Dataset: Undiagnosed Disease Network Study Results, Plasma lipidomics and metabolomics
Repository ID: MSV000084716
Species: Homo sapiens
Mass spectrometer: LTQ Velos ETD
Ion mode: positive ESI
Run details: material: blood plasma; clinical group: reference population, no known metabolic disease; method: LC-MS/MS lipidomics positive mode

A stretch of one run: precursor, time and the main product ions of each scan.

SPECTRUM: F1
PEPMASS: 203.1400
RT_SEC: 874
 Product m/z    intensity
=========================
     185.153         5528
     175.074         5668
     162.038         3022
     161.085         7924
     159.090         1305
     157.149         1580
     147.065         1991
     146.116          340
     145.067         2976
     143.070         9999
     142.117         1411
     135.119          533
$$$$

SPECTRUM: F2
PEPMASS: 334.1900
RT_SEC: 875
 Product m/z    intensity
=========================
     316.226         1871
     316.190         1989
     237.989         1634
     215.128         9999
     207.213         1594
     175.055         1763
     169.086         5164
     139.075         1735
     131.071         2619
     115.075         5775
     113.060         4835
     111.080         2284
     109.065         3522
     101.060         6889
      99.044         5834
      97.065         8311
$$$$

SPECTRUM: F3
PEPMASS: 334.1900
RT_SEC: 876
 Product m/z    intensity
=========================
     317.185         9999
     316.205         4613
     299.202         1746
     274.228         1413
     267.190         1152
     214.992         3619
     171.133         1751
     169.106         2543
     167.109         1259
     157.086         1674
     149.045         1149
     115.138         1588
     113.106         1593
     111.138          963
     109.115         1390
     101.135         2620
      99.103         1682
      97.133         1582
$$$$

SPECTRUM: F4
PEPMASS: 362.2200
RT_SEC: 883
 Product m/z    intensity
=========================
     345.233         9999
     344.401         4803
     327.241          864
     305.142          497
     303.360          603
     302.207          851
     301.162          519
     260.221          537
     232.283          540
     215.132          517
     157.060         1463
     141.174          550
     132.174          882
     123.155          985
     113.141          971
     101.125         1328
      99.100         1668
      95.132          655
$$$$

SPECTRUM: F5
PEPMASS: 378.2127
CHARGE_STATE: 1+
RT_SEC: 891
 Product m/z    intensity
=========================
     361.250         6671
     360.345         9999
     343.196         1441
     342.245          890
     320.222         1288
     318.242         2469
     248.219         2043
     195.197          906
     159.184          963
     157.116         3490
     141.120         1590
     123.049         1701
     115.043         2417
     113.036         1990
     109.122         1056
     101.131         1488
      99.027         3565
      97.071         2291
$$$$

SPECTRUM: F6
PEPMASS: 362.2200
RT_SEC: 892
 Product m/z    intensity
=========================
     345.208         9999
     344.280         4119
     327.269          952
     317.235          511
     302.166          724
     285.091          553
     260.149          510
     243.195          935
     230.243          484
     157.114         1281
     132.137          788
     123.108          775
     115.071          548
     113.052         1213
     111.142          756
     101.130         1030
      99.069         1628
      97.070         1350
$$$$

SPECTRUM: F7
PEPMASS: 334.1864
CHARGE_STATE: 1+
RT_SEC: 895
 Product m/z    intensity
=========================
     317.235         9999
     316.326         5925
     306.293          911
     299.238         1698
     274.161         1240
     271.275          684
     257.230          682
     215.214         2755
     171.144         1933
     169.118         2704
     157.143         2145
     149.037         1096
     141.175          688
     123.154          972
     113.155         1516
     111.153         1213
     109.082         1820
      97.126         2356
$$$$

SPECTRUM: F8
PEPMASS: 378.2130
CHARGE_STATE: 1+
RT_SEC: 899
 Product m/z    intensity
=========================
     361.252         7426
     360.337         9999
     359.412         1860
     343.296         1465
     318.143         1887
     248.208         2131
     237.149          905
     195.191         1242
     157.070         2936
     142.127          937
     141.082         1585
     137.139          975
     123.139         2051
     115.102         3480
     113.144         1978
     111.059         2327
     101.134         2081
      97.093         3663
$$$$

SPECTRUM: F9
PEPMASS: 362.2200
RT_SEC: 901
 Product m/z    intensity
=========================
     345.222         9999
     344.321         3207
     327.221         1126
     305.208          383
     303.199          415
     302.192          999
     285.323          370
     270.230          370
     232.219          335
     215.146          361
     157.130         1121
     126.946          412
     123.135          703
     113.121         1268
     101.098         1316
      99.039         1594
      97.113         1315
      95.121          538
$$$$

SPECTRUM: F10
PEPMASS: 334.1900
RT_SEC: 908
 Product m/z    intensity
=========================
     317.195         9999
     316.225         6338
     299.161         2517
     274.340         1296
     215.162         3117
     171.170         1980
     169.118         2317
     167.104         1126
     157.053         1158
     149.132         1158
     139.071         1122
     125.117          972
     115.101         1681
     113.093         2320
     111.037          990
     109.114         1135
     101.125         2654
      99.069         1978
$$$$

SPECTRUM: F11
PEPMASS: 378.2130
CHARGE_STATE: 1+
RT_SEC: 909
 Product m/z    intensity
=========================
     361.252         9360
     360.324         9999
     359.280         2139
     343.302         1960
     327.184         1352
     318.274         2749
     248.198         3125
     195.176         1332
     157.122         4651
     141.100         2551
     123.139         2013
     115.042         3880
     113.121         3817
     111.132         1963
     109.057         1522
     101.052         2359
      99.060         4765
      97.126         3902
$$$$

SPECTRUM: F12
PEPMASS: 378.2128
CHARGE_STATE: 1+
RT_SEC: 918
 Product m/z    intensity
=========================
     361.167         8372
     360.238         9999
     359.343         2026
     343.206         2108
     318.257         1640
     248.172         2653
     159.141         1077
     157.148         3147
     141.151         1676
     137.149         1320
     123.053         1847
     115.132         3210
     113.042         1882
     111.051         2166
     101.061         2179
      99.072         3763
      97.132         3130
      95.129         1636
$$$$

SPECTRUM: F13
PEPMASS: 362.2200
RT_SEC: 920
 Product m/z    intensity
=========================
     345.145         9999
     344.274         4082
     327.265         1152
     326.401          768
     320.173          578
     318.328          522
     302.256          887
     299.106          473
     243.169          639
     157.113         1260
     133.176          625
     132.129          604
     123.160          849
     115.042          593
     113.028         1386
     101.068          838
      99.063         1822
      97.075         1372
$$$$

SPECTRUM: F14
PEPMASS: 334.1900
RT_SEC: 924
 Product m/z    intensity
=========================
     317.176         9999
     316.152         4847
     299.205         1352
     274.285         1484
     257.198          863
     215.103         2134
     183.127          642
     171.143         1997
     169.186         2696
     167.094         1490
     157.179         1878
     153.117          662
     149.043          921
     139.005          605
     131.081          788
     115.134         1736
     113.064          559
     109.136         1492
$$$$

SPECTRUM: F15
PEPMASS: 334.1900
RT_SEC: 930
 Product m/z    intensity
=========================
     317.215         9999
     316.186         6344
     299.229         1758
     275.265          758
     274.134         1414
     215.182         2385
     171.102         1827
     169.138         1829
     167.138          958
     157.196         1206
     149.139         1210
     141.118          741
     125.105          846
     123.057          997
     111.097          925
     109.146         1698
     101.074         3472
      97.104         2178
$$$$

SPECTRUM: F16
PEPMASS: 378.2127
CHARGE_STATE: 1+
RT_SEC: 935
 Product m/z    intensity
=========================
     369.418         3960
     361.245         9756
     360.365         9999
     343.265         1550
     320.307         1391
     318.351         2264
     248.191         3002
     231.174         1199
     195.197         1050
     181.100         1113
     171.169          994
     159.190         1023
     157.083         3778
     155.170         1488
     141.140         2244
     115.139         3301
     111.135         2042
      97.129         3349
$$$$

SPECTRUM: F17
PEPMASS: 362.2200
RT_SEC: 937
 Product m/z    intensity
=========================
     345.236         9999
     343.319          705
     327.291         1011
     302.230          698
     285.156          489
     260.252          426
     221.225          403
     215.193          440
     181.213          587
     171.073          391
     157.120         1144
     141.065          410
     139.028          659
     133.151          405
     132.122          882
     123.118         1523
      99.101         1212
      97.116         1397
$$$$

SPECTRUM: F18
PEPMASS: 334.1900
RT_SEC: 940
 Product m/z    intensity
=========================
     317.166         9999
     316.243         6880
     299.187         2208
     298.093         1183
     274.221          941
     215.200         3000
     204.152          880
     171.096         3978
     169.174         1482
     167.152         1051
     157.070         1819
     155.170          980
     149.140         2252
     115.056         2333
     113.077         1728
     109.128         1526
     101.115         2692
      97.065         2301
$$$$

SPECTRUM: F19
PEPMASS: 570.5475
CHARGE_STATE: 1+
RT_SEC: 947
 Product m/z    intensity
=========================
     553.427         2434
     552.500          613
     514.341         2080
     496.542         1442
     328.339         1727
     272.316         9999
     254.311         1754
     225.247         4506
     149.117          534
     135.104          677
     121.120          496
$$$$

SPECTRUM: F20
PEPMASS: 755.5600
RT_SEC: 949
 Product m/z    intensity
=========================
     570.548         2253
     185.077         1208
     184.074         9999
$$$$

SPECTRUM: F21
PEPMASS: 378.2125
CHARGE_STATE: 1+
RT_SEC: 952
 Product m/z    intensity
=========================
     361.270         9563
     360.365         9999
     343.255         2273
     342.242         1792
     332.323         1343
     318.308         1680
     290.321         1448
     248.267         3549
     195.219         1714
     157.068         2959
     141.004         2518
     123.097         1899
     113.070         3378
     111.057         2164
     101.046         2109
      99.071         4238
      97.103         2218
      94.962         1268
$$$$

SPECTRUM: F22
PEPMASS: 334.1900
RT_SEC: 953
 Product m/z    intensity
=========================
     317.126         1119
     316.222         1454
     316.193         2077
     215.129         9999
     177.062         1377
     169.086         2735
     167.948         1314
     157.086         2135
     138.138         1126
     131.070         2135
     123.080         1129
     115.075         4733
     113.060         2862
     109.065         3414
     101.060         4489
      99.044         4537
      98.880         1096
      97.065         6605
$$$$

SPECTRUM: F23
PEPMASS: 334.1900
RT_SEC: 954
 Product m/z    intensity
=========================
     317.206         9999
     316.239         9023
     274.285         1851
     257.212         1048
     215.148         3199
     204.239          883
     187.180          788
     171.137         2295
     169.163         2846
     167.145         1785
     157.108         2846
     153.077          791
     149.177         2333
     131.140         1348
     115.146         3376
     111.112         1222
      97.097         3312
      95.102          951
$$$$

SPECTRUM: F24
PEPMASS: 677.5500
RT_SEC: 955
 Product m/z    intensity
=========================
     186.078         1137
     185.077         2705
     184.074         9999
$$$$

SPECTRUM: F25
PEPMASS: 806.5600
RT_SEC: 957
 Product m/z    intensity
=========================
     806.565          451
     186.006          248
     185.001         1538
     183.999         9999
$$$$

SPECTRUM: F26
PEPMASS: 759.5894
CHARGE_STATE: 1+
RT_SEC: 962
 Product m/z    intensity
=========================
     700.465          846
     699.469          888
     640.441         1440
     639.452          879
     416.037          612
     360.028          804
     342.021          771
     341.022          681
     300.060          838
     299.065          893
     283.262          603
     282.053          810
     281.051          926
     185.078         1575
     184.074         9999
     181.084          693
     149.045         1296
     123.043          608
$$$$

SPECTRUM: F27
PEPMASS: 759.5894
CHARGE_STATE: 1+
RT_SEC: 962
 Product m/z    intensity
=========================
     742.524         5360
     741.568         9999
     729.700         4064
     724.640         2255
     701.565         3631
     700.547         7973
     699.647         6160
     671.499         2079
     635.560         3404
     629.444         4351
     618.693         4196
     504.154         3771
     503.325         3794
     430.198         2476
     429.238         3078
     341.944         1951
     281.171         4359
     184.076         2133
$$$$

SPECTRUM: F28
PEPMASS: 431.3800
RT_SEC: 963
 Product m/z    intensity
=========================
     431.382         9999
     403.349          657
     402.346          734
     312.299         1623
     311.295         2132
     220.142          514
     219.138          480
     206.127          762
     205.123          724
     192.111          464
     191.107          600
     177.092          515
     167.097          724
     167.071         1437
     166.095         4316
     165.091         5409
     163.112          523
     149.096          496
$$$$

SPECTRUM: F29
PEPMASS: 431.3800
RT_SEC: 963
 Product m/z    intensity
=========================
     413.429         4040
     412.424         3095
     403.387         2370
     402.414         2547
     312.378         1470
     311.349         2762
     220.185         1092
     219.165          820
     207.169         1178
     206.137         1927
     205.159         2289
     191.117          902
     175.126          682
     167.109         3739
     166.113         7388
     165.119         9999
     164.158         1346
     163.165         1258
$$$$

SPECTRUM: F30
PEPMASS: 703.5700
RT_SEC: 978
 Product m/z    intensity
=========================
     685.595          613
     684.572         1006
     186.058          596
     185.051         2226
     184.047         9999
$$$$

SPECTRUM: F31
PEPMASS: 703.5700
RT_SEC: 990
 Product m/z    intensity
=========================
     685.664         1249
     684.722          626
     671.452          227
     186.070          839
     185.072         2658
     184.093         9999
$$$$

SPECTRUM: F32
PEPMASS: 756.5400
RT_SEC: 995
 Product m/z    intensity
=========================
     186.075          567
     185.063         2154
     184.061         9999
$$$$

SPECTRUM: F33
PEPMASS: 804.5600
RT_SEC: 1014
 Product m/z    intensity
=========================
     787.696          705
     786.785          756
     785.747          435
     768.571          355
     746.231          200
     745.578         3847
     744.612         9999
     743.787         1504
     621.575          520
     620.598         1354
     576.342          373
     450.493          262
     185.018          252
     184.062         9989
$$$$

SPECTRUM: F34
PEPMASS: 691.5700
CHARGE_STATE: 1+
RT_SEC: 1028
 Product m/z    intensity
=========================
     186.078         1090
     185.077         2575
     184.074         9999
     125.000          385
$$$$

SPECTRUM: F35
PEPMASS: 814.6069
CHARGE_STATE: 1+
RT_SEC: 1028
 Product m/z    intensity
=========================
     755.464         1280
     631.470         9999
     609.489         2088
     513.239          471
     427.222          267
     184.074         1272
     146.982         4106
$$$$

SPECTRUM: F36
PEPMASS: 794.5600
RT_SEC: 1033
 Product m/z    intensity
=========================
     735.528         1988
     185.038         1684
     184.050         9999
$$$$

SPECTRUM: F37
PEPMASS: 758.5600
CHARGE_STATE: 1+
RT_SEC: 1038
 Product m/z    intensity
=========================
     186.032          461
     185.016         2054
     184.033         9999
$$$$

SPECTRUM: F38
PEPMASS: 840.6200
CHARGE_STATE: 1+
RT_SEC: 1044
 Product m/z    intensity
=========================
     818.506          289
     781.478          220
     743.468          220
     657.487         1653
     635.503          352
     622.289          221
     619.469          713
     524.318          336
     478.328          233
     184.074         9999
     146.982         1007
     124.999          330
$$$$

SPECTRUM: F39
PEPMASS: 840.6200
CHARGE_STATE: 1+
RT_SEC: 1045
 Product m/z    intensity
=========================
     822.918          249
     803.615         1522
     802.599         6005
     782.634         2712
     781.567         9999
     780.642          671
     657.626         1069
     655.630         2456
     654.668          275
     653.683          214
     524.528          233
     184.063         1618
$$$$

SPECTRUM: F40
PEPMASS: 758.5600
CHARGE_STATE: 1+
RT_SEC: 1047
 Product m/z    intensity
=========================
     186.054          526
     185.060         2210
     184.106         9999
$$$$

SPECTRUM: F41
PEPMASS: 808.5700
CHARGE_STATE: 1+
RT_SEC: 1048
 Product m/z    intensity
=========================
     185.041         1710
     184.066         9999
$$$$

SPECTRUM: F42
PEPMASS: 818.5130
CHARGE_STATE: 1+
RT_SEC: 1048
 Product m/z    intensity
=========================
     818.503          232
     759.435         1069
     597.488          231
     184.074         9999
     162.956         1854
     125.000          320
$$$$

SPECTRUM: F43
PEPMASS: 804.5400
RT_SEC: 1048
 Product m/z    intensity
=========================
     804.545         1086
     745.472         2063
     744.467         4240
     743.463          331
     621.478         3916
     620.475         9999
     619.471         1618
     599.496          535
     598.493         1242
     597.489          202
     488.226          231
     314.278          200
     313.275          231
     184.074         1626
     147.986          201
     146.982         3244
$$$$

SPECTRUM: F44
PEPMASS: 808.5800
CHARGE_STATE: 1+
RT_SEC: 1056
 Product m/z    intensity
=========================
     749.632          227
     748.639         1482
     747.700          308
     185.037         1589
     184.099         9999
$$$$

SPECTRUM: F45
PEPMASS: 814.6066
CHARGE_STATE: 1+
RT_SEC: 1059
 Product m/z    intensity
=========================
     767.867          465
     763.275          471
     683.457          425
     629.549          853
     525.315          886
     524.313         1432
     505.348          619
     504.346         1494
     503.330         1950
     502.330         3916
     443.258          498
     341.306          486
     319.189          522
     301.951          464
     246.744          406
     184.074         9999
     166.837          447
     125.000          850
$$$$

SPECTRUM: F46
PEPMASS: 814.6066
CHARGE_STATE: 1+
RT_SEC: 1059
 Product m/z    intensity
=========================
     756.652         9999
     755.731          653
     754.724          344
     674.719          436
     673.706         1632
     672.736          630
     629.639         3103
     628.602          349
     627.620          223
     504.414          316
     502.426          604
$$$$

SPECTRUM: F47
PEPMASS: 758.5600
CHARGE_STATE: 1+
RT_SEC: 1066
 Product m/z    intensity
=========================
     758.559          589
     186.034          564
     185.048         2201
     184.038         9999
$$$$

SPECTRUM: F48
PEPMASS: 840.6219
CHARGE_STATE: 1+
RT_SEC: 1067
 Product m/z    intensity
=========================
     781.495          660
     780.762          274
     746.099          344
     659.932          324
     657.486         4318
     635.502          763
     508.684          292
     457.951          298
     416.135          286
     405.801          255
     321.965          228
     294.809          318
     273.775          250
     184.074         9999
     146.982         1365
     143.011          227
     125.000          418
     114.950          236
$$$$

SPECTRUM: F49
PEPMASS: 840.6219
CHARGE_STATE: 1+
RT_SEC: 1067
 Product m/z    intensity
=========================
     823.650          399
     822.860          852
     808.780          542
     805.836          358
     804.659          482
     782.602         1482
     781.556         9999
     780.502          824
     710.475          252
     699.661          239
     657.596         1066
     655.720         1201
     654.675          244
     570.355          285
     184.068          506
$$$$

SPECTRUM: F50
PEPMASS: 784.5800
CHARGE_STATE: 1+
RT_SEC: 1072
 Product m/z    intensity
=========================
     725.643          520
     724.535          711
     186.117          235
     185.036         1660
     184.046         9999
$$$$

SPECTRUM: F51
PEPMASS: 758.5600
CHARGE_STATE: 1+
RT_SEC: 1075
 Product m/z    intensity
=========================
     186.046          325
     185.043         1852
     184.093         9999
$$$$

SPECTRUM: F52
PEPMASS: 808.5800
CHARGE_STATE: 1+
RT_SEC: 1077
 Product m/z    intensity
=========================
     748.633          477
     185.038         1672
     184.048         9999
$$$$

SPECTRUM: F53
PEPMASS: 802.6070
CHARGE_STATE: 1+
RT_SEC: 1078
 Product m/z    intensity
=========================
     743.453          900
     742.469          517
     683.448         1237
     682.448         2229
     653.444          516
     652.435          757
     619.468         6093
     618.522         1173
     597.486          897
     504.295          523
     503.293         1500
     445.225         1286
     444.219         5576
     282.043          535
     185.078          840
     184.074         9999
     146.982         2347
     104.107          790
$$$$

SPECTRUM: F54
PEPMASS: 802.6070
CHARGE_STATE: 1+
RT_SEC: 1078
 Product m/z    intensity
=========================
     785.615          746
     784.709          787
     783.853          421
     767.629          444
     766.659          236
     759.563          548
     758.764          234
     744.661         8745
     743.591         9999
     742.593         2591
     683.589          335
     672.480          206
     619.553         1407
     617.661          365
     504.459          257
     503.321          666
     502.411          455
     184.025          875
$$$$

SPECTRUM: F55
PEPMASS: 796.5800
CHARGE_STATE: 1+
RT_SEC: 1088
 Product m/z    intensity
=========================
     737.500          366
     736.543         1423
     186.100          249
     185.032         1695
     184.042         9999
$$$$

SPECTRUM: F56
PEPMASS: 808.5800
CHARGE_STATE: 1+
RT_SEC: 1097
 Product m/z    intensity
=========================
     186.081          243
     185.081         1618
     184.112         9999
$$$$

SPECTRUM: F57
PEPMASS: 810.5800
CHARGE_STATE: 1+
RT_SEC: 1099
 Product m/z    intensity
=========================
     187.082          306
     186.078         2121
     185.077         2929
     184.074         9999
     125.000          405
$$$$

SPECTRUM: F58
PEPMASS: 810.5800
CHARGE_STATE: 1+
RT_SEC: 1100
 Product m/z    intensity
=========================
     187.109          238
     186.031         2124
     185.030         3076
     184.074         9999
$$$$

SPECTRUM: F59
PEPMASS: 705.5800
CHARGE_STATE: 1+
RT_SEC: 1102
 Product m/z    intensity
=========================
     186.078         1019
     185.077         2497
     184.074         9999
     125.000          365
$$$$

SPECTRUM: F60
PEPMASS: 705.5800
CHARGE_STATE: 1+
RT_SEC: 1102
 Product m/z    intensity
=========================
     687.691         1099
     686.622          809
     186.079          733
     185.076         2441
     184.064         9999
$$$$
